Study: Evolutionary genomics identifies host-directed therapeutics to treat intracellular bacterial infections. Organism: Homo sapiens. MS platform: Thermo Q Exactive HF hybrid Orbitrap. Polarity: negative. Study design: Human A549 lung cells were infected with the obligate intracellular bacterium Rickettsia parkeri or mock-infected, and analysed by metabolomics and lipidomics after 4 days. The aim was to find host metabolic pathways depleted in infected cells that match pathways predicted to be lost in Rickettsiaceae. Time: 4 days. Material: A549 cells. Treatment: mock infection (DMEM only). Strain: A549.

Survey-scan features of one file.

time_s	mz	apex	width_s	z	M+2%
459	684.571	4.4e5	5	-	-
459	896.678	4.0e5	6	-	-
459	725.648	2.8e5	6	-	-
459	849.624	1.9e5	4	-	-
459	968.698	1.9e5	7	1	-
460	910.694	4.9e5	7	1	-
460	730.579	4.6e5	5	-	-
460	702.607	3.2e5	7	-	-
460	648.594	2.3e5	5	-	-
460	888.699	2.3e5	4	-	-
460	559.348	2.3e5	19	1	-
460	509.352	1.9e5	17	-	-
460	734.560	1.8e5	7	1	-
460	394.263	5.4e5	29	-	-
460	936.709	1.9e5	6	1	-
460	696.599	1.6e6	3	1	-
460	711.591	1.1e6	5	1	-
460	675.391	2.8e5	16	-	-
461	838.596	8.3e5	5	1	17
461	680.554	2.6e5	5	-	-
461	792.583	2.3e5	5	1	-
461	713.572	2.3e5	4	-	-
461	685.575	1.9e5	5	-	-
461	880.682	8.2e5	6	1	-
461	866.666	6.2e5	6	1	-
461	508.350	4.6e5	21	-	-
461	783.369	2.3e5	4	1	-
462	859.660	9.9e5	3	-	-
462	668.578	8.8e5	5	-	-
462	938.689	3.6e5	4	1	-
462	841.570	2.9e5	4	-	-
462	824.580	2.6e5	4	1	-
462	819.591	2.5e5	6	1	-
462	845.611	2.3e5	10	1	-
462	915.725	1.7e5	6	-	-
462	920.600	1.7e5	5	-	-
462	678.606	1.1e6	7	1	19
462	882.708	8.8e5	7	1	11
462	776.604	6.9e5	4	-	-
462	716.632	4.3e5	5	1	-
462	780.566	4.0e5	7	-	-
462	675.607	3.8e5	6	1	-
462	786.603	3.3e5	5	1	-
462	796.577	3.2e5	4	1	-
462	864.611	2.5e5	5	1	-
462	964.705	1.8e5	4	-	-
463	669.580	1.5e6	4	1	13
463	812.620	7.1e5	7	1	20
463	832.648	6.4e5	4	1	43
463	847.697	3.8e5	4	1	-
463	746.595	3.4e5	4	1	-
463	632.600	3.0e5	4	-	-
463	822.596	2.3e5	3	1	-
463	842.675	9.5e5	5	1	-
463	864.674	2.6e5	3	1	-
463	862.636	2.0e5	4	-	-
463	1420.209	1.9e5	4	1	53
464	806.608	1.1e6	5	1	-
464	967.712	5.5e5	4	1	24
464	981.729	5.4e5	5	1	78
464	796.667	3.0e5	6	1	-
464	953.703	2.9e5	4	-	-
464	684.607	2.3e5	5	-	-
464	642.561	2.2e5	5	1	-
464	978.719	1.8e5	5	1	-
464	888.717	1.1e6	5	1	17
464	720.627	9.1e5	4	1	-
464	750.588	7.2e5	4	1	-
464	666.605	5.1e5	6	1	-
464	836.619	3.8e5	5	1	-
464	825.681	3.7e5	4	-	-
464	652.589	2.9e5	5	1	-
464	839.675	2.2e5	6	1	-
464	660.595	1.9e5	4	-	-
464	712.610	1.7e5	3	-	-
464	1597.299	2.1e5	7	1	56
464	1571.281	1.9e5	4	1	78
465	708.545	1.2e6	6	1	13
465	681.525	4.4e5	6	1	32
466	1032.758	7.0e5	5	1	33
466	689.626	1.9e5	6	-	-
466	244.065	1.9e5	30	-	-
466	903.690	1.3e6	11	1	13
466	1009.749	6.2e5	9	1	-
466	673.543	4.8e5	5	1	-
466	732.589	4.4e5	12	-	-
466	943.703	3.7e5	8	-	-
466	493.360	2.8e5	15	-	-
466	1018.743	2.3e5	6	-	-
466	674.611	2.2e5	4	-	-
466	242.176	2.2e5	15	-	-
466	749.576	1.9e5	4	-	-
466	359.154	1.9e5	33	-	-
467	876.680	1.3e6	8	1	22
467	687.559	5.9e5	5	-	-
467	714.570	3.6e5	6	1	-
467	851.667	3.2e5	5	1	-
467	670.543	2.3e5	3	-	-
467	434.338	1.9e5	37	-	-
467	888.671	1.3e6	7	-	-
467	704.621	6.9e5	5	-	-
467	718.637	6.0e5	5	1	-
467	717.569	5.4e5	7	1	-
467	221.154	4.4e5	35	-	-
467	927.684	4.2e5	11	-	-
467	734.632	3.9e5	4	1	-
467	863.706	2.9e5	6	-	-
467	897.720	2.8e5	6	-	-
467	595.542	2.5e5	5	-	-
467	868.447	2.5e5	3	-	-
467	874.177	1.9e5	4	-	-
467	1023.701	1.8e5	15	-	-
468	731.585	6.3e5	7	-	-
468	706.630	3.1e5	5	1	-
468	1019.748	1.9e5	6	-	-
468	730.412	6.1e5	6	1	-
468	236.105	5.4e5	77	-	-
468	748.650	4.8e5	6	1	-
468	931.716	2.0e5	7	-	-
468	744.457	1.8e5	13	-	-
468	784.620	7.9e5	16	-	-
468	637.542	2.7e5	4	-	-
468	338.197	2.5e5	17	-	-
468	958.681	2.4e5	6	-	-
468	882.462	2.2e5	5	-	-
469	849.666	7.4e5	8	1	-
469	911.691	2.4e5	3	-	-
469	752.639	2.2e5	3	-	-
470	790.435	8.3e5	5	1	-
470	785.626	3.7e5	12	1	-
470	805.625	2.4e5	9	-	-
470	956.796	2.3e5	4	1	-
470	787.436	2.2e5	4	-	-
470	393.295	2.2e5	16	-	-
470	776.604	1.1e6	4	1	-
470	804.451	7.1e5	5	1	-
470	852.697	4.1e5	5	1	-
470	736.611	3.9e5	4	1	-
470	706.617	3.1e5	3	-	-
470	738.626	2.8e5	6	-	-
470	672.417	1.9e5	14	-	-
471	954.721	1.1e6	16	-	-
471	301.787	6.0e5	2	-	-
471	1035.766	3.3e5	16	1	-
471	437.291	2.6e5	107	-	-
471	869.686	1.6e6	5	1	22
471	898.698	7.7e5	6	-	-
471	950.707	3.9e5	6	1	-
471	701.588	3.8e5	4	-	-
471	822.594	3.1e5	3	1	-
471	763.622	2.2e5	2	-	-
471	508.376	2.2e5	10	-	-
471	802.625	2.0e5	7	-	-
471	221.933	1.8e5	7	-	-
471	887.181	1.8e5	4	-	-
472	301.795	5.5e5	6	-	-
472	938.697	4.0e5	4	1	-
472	221.676	4.0e5	6	1	-
472	979.722	3.2e5	6	-	-
472	1082.920	2.6e5	5	1	-
472	944.708	2.5e5	5	1	-
472	221.927	2.4e5	6	-	-
472	763.578	1.9e5	12	-	-
472	908.682	1.9e5	5	-	-
472	900.678	9.8e5	5	1	-
472	1110.950	2.7e5	5	-	-
472	639.558	2.0e5	5	-	-
472	865.658	1.5e6	6	-	-
472	850.633	6.1e5	7	1	-
472	221.683	3.3e5	5	-	-
472	984.681	3.3e5	6	-	-
472	1036.689	3.0e5	4	-	-
472	771.646	2.6e5	12	-	-
472	937.705	2.6e5	4	-	-
472	465.325	2.2e5	6	-	-
473	986.662	1.3e6	4	1	29
473	966.693	4.3e5	4	1	-
473	1120.862	3.9e5	5	1	-
473	918.691	3.5e5	4	1	-
473	958.723	2.2e5	5	1	-
473	222.426	2.0e5	6	-	-
473	1138.856	1.9e5	4	-	-
473	960.734	1.8e5	5	-	-
473	557.495	1.8e5	5	-	-
473	831.565	1.7e5	5	-	-
473	778.613	4.7e5	7	-	-
473	1152.870	2.2e5	4	-	-
473	1111.953	1.8e5	5	-	-
473	970.665	1.7e5	4	-	-
474	954.686	1.6e6	5	1	27
474	745.633	1.0e6	5	-	-
474	808.624	6.2e5	17	1	-
474	866.662	4.7e5	5	-	-
474	742.658	3.4e5	5	1	-
474	874.637	2.4e5	3	1	-
474	222.419	2.3e5	5	-	-
474	445.261	1.8e5	9	-	-
474	1092.835	1.8e5	3	1	-
474	682.634	1.7e5	5	-	-
474	824.620	8.3e5	7	1	-
